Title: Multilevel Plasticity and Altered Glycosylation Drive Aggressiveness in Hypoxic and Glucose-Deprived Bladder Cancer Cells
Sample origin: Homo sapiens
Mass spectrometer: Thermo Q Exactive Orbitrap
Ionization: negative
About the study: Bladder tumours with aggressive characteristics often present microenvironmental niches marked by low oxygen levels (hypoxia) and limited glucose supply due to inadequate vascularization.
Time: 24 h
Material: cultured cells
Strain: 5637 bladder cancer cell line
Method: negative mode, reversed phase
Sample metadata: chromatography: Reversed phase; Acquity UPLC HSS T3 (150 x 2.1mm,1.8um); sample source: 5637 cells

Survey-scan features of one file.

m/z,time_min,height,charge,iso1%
317.034,4.43,3.3e5,-,-
301.062,4.43,2.1e5,-,-
203.937,4.43,2.0e5,-,-
272.884,4.43,1.4e5,-,-
325.834,4.43,1.3e5,-,-
193.050,4.43,1.1e5,-,-
305.083,4.43,9.5e4,-,-
137.035,4.43,7.0e4,-,-
147.941,4.45,1.8e5,-,-
184.950,4.45,7.9e4,-,-
187.854,4.45,7.4e4,-,-
265.852,4.45,7.3e4,-,-
312.855,4.47,2.4e5,-,-
354.892,4.47,2.1e5,-,-
376.814,4.47,1.4e5,-,-
201.113,4.47,1.1e5,-,-
418.896,4.47,8.1e4,-,-
256.839,4.47,7.3e4,-,-
169.887,4.47,7.1e4,-,-
160.976,4.49,4.2e5,-,-
357.063,4.49,2.3e5,-,-
238.859,4.49,9.9e4,-,-
299.825,4.49,8.2e4,-,-
296.983,4.49,7.3e4,-,-
250.859,4.52,2.3e5,-,-
242.908,4.52,1.4e5,-,-
329.846,4.52,9.3e4,-,-
329.235,4.52,7.4e4,-,-
227.129,4.54,1.0e5,-,-
407.793,4.54,7.2e4,-,-
293.905,4.56,2.2e5,-,-
316.815,4.56,8.0e4,-,-
307.938,4.56,6.7e4,-,-
230.987,4.58,8.8e4,-,-
308.908,4.58,6.7e4,-,-
424.785,4.58,6.6e4,-,-
491.121,4.60,4.8e5,-,-
342.845,4.60,3.9e5,-,-
456.789,4.60,1.7e5,-,-
196.921,4.60,1.7e5,-,-
